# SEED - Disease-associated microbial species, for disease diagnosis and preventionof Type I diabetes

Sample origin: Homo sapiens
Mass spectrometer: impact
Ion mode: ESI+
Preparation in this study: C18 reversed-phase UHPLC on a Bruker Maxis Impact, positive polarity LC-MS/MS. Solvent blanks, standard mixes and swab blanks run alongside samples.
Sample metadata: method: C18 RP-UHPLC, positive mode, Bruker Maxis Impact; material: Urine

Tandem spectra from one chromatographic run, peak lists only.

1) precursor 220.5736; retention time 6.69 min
77.038 5
95.050 11
105.034 75
117.002 7
160.992 18
179.003 36
180.007 5
197.013 63
215.024 100
216.027 7

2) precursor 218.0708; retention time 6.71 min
77.039 7
95.048 9
105.035 50
117.002 5
150.984 8
160.993 17
179.001 37
197.014 59
215.024 100
216.030 7

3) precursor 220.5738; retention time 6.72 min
77.039 9
95.050 12
105.035 83
106.039 5
160.992 19
179.003 47
197.013 66
198.017 5
215.024 100
216.027 8

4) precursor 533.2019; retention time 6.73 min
105.034 89
163.076 100
215.023 14
301.111 32
362.129 83
381.101 14
399.113 55
503.139 92
504.142 30
521.149 30

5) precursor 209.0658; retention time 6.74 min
77.040 13
95.050 23
105.034 100
106.038 6
131.087 4
149.062 8
160.992 11
179.002 41
197.013 61

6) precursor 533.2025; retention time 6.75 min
105.034 89
163.076 100
215.024 13
301.111 29
362.130 77
381.102 17
399.113 58
503.139 89
504.142 29
521.149 32

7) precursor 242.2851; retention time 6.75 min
95.049 16
105.034 70
106.037 12
160.991 20
179.002 46
197.014 68
198.019 9
215.024 100
216.029 10
242.284 7

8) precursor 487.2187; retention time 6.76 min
105.035 23
163.076 29
180.103 52
289.156 47
301.157 100
363.124 25
367.154 40
427.108 39
484.343 26
485.339 30

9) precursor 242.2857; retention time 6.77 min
95.050 10
105.034 98
106.038 13
160.991 17
179.002 50
197.013 67
198.016 12
215.023 100
216.028 12
242.286 18

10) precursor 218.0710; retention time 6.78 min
77.038 6
95.049 31
105.034 91
117.002 7
157.020 6
160.990 13
179.002 39
180.008 5
197.014 82
215.024 100

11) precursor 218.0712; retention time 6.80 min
77.038 14
95.049 14
105.035 87
150.983 7
160.994 20
163.077 7
179.003 40
197.013 82
215.024 100
216.024 8

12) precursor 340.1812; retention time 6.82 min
77.039 1
95.049 2
105.034 100
106.037 3
135.045 13
163.076 84
164.079 3
197.014 2
215.024 4
337.208 2

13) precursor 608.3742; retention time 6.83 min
89.060 25
133.087 42
144.078 23
177.114 26
247.208 22
407.207 22
451.233 24
495.260 15
605.427 100
606.432 37

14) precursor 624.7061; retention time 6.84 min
89.060 8
133.087 12
177.114 8
407.207 8
451.233 8
540.008 11
622.032 100
622.698 21
623.033 38
624.704 74

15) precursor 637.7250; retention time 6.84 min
89.060 11
133.087 22
144.079 12
177.113 16
247.208 15
319.197 18
337.207 100
338.211 19
355.218 48
451.233 12

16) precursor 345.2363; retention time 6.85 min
86.099 7
105.037 22
112.079 11
135.048 100
136.052 9
154.128 3
163.081 20
164.085 2
222.192 5
345.236 7

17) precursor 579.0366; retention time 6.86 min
89.062 58
121.069 48
133.090 100
177.118 49
247.213 49
359.307 45
399.300 58
407.215 36
451.243 39
577.414 36

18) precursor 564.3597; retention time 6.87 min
89.062 5
121.069 5
133.091 7
177.119 4
247.214 4
359.307 8
561.414 100
561.504 10
562.417 35
562.510 6

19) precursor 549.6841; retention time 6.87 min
89.063 62
121.068 50
133.090 74
177.118 41
247.213 35
257.172 31
407.218 31
451.244 28
546.383 41
547.384 100

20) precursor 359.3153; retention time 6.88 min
93.075 29
95.091 49
107.092 56
109.108 58
121.108 67
135.125 100
149.141 82
163.158 34
195.150 32
359.316 55

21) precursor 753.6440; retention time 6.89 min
149.141 11
163.158 9
195.150 10
323.292 10
341.304 16
359.315 100
360.319 29
749.993 64
750.495 48
750.996 16

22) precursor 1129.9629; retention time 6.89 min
149.141 3
195.150 3
249.200 3
263.216 3
323.292 4
341.304 13
342.307 3
359.315 100
360.319 26
361.322 3

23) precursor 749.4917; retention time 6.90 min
133.094 6
149.141 5
247.220 4
323.293 5
341.304 7
359.315 46
360.319 7
746.483 4
746.988 4
749.492 100

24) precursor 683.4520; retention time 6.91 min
89.065 3
133.095 5
177.124 3
247.221 4
291.251 3
451.259 3
680.443 6
680.945 5
681.448 3
683.452 100

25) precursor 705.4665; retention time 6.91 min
89.065 3
133.094 6
144.087 3
177.124 3
247.221 4
291.250 3
702.456 6
702.959 5
703.464 2
705.466 100

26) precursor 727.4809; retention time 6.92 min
89.065 3
133.094 6
144.086 3
177.124 3
247.221 4
291.251 3
724.472 6
724.976 5
725.481 3
727.480 100

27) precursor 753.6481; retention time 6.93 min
149.142 11
163.159 9
195.150 10
323.294 10
341.305 15
359.317 100
360.321 29
749.996 34
750.498 26
750.999 9

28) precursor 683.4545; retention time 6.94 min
89.065 3
133.095 5
144.087 2
177.124 3
247.222 4
291.251 2
680.444 6
680.947 4
681.448 2
683.453 100

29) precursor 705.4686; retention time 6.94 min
89.065 2
133.095 5
144.087 3
177.124 3
247.222 4
291.251 3
451.259 2
702.459 5
702.962 4
705.468 100

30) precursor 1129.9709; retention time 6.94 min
149.143 3
195.151 3
249.201 3
263.218 3
323.295 4
341.306 13
342.310 3
359.318 100
360.321 26
361.324 3

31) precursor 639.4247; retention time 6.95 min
89.065 2
133.095 4
144.087 2
247.222 4
291.250 2
451.258 2
636.415 7
636.917 5
637.417 3
639.424 100

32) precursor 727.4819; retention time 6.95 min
89.065 3
133.095 7
144.087 3
177.124 4
247.222 4
291.251 3
724.475 5
724.975 4
725.481 3
727.482 100

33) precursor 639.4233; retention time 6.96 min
89.065 3
133.094 5
144.086 2
177.124 3
247.222 3
451.259 3
636.414 7
636.916 5
637.419 3
639.423 100

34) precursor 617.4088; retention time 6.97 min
89.065 2
133.095 4
177.124 2
247.222 3
319.245 4
451.258 2
614.399 8
614.901 5
615.403 3
617.409 100

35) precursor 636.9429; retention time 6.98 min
89.065 62
133.095 100
144.086 33
166.102 32
177.123 52
247.222 70
291.250 46
451.258 38
633.458 67
634.460 44

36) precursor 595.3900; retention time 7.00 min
89.065 3
133.094 5
177.123 3
247.220 3
407.230 2
451.255 3
592.380 10
592.883 6
593.387 3
595.391 100

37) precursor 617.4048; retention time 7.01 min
133.094 4
247.220 3
319.243 30
320.245 4
614.396 9
614.733 3
614.898 5
615.070 3
615.399 6
617.405 100

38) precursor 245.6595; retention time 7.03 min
93.074 71
105.075 68
121.107 56
133.107 55
135.123 76
159.126 58
161.143 79
207.134 100
216.141 70
225.145 71

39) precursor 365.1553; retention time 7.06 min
81.071 3
93.076 5
105.040 6
109.109 4
241.231 4
243.110 5
362.751 4
363.266 5
363.308 4
365.155 100

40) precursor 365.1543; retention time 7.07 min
105.040 7
135.052 4
147.125 6
215.032 4
241.230 5
243.112 6
327.198 7
362.253 4
363.263 4
365.154 100

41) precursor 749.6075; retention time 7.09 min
89.065 8
133.093 18
161.141 6
177.121 8
339.285 27
340.291 7
357.297 100
358.301 24
375.308 16
746.598 8

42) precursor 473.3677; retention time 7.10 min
89.064 1
133.093 1
165.100 9
449.281 1
470.267 1
471.271 1
471.318 1
471.364 2
473.370 100

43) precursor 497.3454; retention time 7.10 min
98.990 9
133.093 4
155.019 26
165.100 13
449.281 6
481.353 5
494.337 11
494.839 8
495.332 7
497.347 100

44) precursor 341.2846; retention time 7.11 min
105.039 28
135.124 2
153.137 2
163.085 21
164.089 3
215.034 2
321.225 11
322.229 3
339.239 74
341.284 100

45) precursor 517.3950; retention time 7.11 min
89.064 1
133.093 2
144.085 1
177.003 1
177.122 1
251.043 1
375.220 1
515.349 3
515.388 2
517.398 100

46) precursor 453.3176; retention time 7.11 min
89.064 5
133.093 5
151.083 8
152.087 3
241.229 8
251.092 3
450.310 32
450.812 22
451.317 12
453.317 100

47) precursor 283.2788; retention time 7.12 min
81.075 53
83.090 84
93.075 83
95.090 82
97.070 61
97.106 69
107.091 84
121.107 88
135.124 100
149.141 68

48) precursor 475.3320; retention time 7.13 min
89.064 2
133.092 2
165.100 25
166.104 2
177.122 1
251.094 1
472.323 10
472.827 6
473.370 100
475.332 57

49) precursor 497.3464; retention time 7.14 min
89.065 3
98.989 5
133.093 4
155.019 14
165.100 10
481.356 4
494.338 12
494.840 9
495.342 7
497.347 100

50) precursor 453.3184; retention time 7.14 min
89.065 3
133.093 4
151.084 3
241.230 4
251.093 3
428.296 3
450.310 27
450.811 19
451.313 7
453.318 100

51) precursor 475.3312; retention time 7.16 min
89.064 3
133.094 4
165.100 37
166.103 4
177.121 2
450.311 2
472.323 19
472.826 14
473.369 81
475.332 100

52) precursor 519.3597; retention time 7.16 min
89.065 3
133.093 4
144.085 2
177.002 1
177.121 2
333.206 1
516.352 10
516.852 7
517.397 46
519.360 100

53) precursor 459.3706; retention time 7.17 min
109.107 2
137.103 4
163.084 3
165.100 100
166.104 13
275.125 5
339.239 4
357.254 3
441.346 3
457.336 65

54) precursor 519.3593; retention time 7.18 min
89.064 2
133.093 4
144.084 2
166.099 1
177.122 2
289.179 1
516.352 9
516.853 7
517.397 32
519.359 100

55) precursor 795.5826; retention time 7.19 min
133.092 1
793.568 2
795.583 100

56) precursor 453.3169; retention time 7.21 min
89.065 3
133.093 5
177.120 2
207.065 2
251.094 4
277.109 3
450.308 33
450.811 24
451.310 6
453.317 100

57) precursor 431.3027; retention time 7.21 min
165.100 11
207.065 7
251.092 9
271.219 16
277.110 7
406.275 7
428.294 59
428.795 53
429.341 100
431.303 68

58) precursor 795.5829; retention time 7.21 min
793.567 1
795.583 100

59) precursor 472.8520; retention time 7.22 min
89.064 85
133.093 100
144.085 24
177.122 40
207.064 26
251.093 28
277.109 35
333.206 28
450.312 39
470.311 38

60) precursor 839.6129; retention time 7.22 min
133.092 1
837.595 1
839.612 100
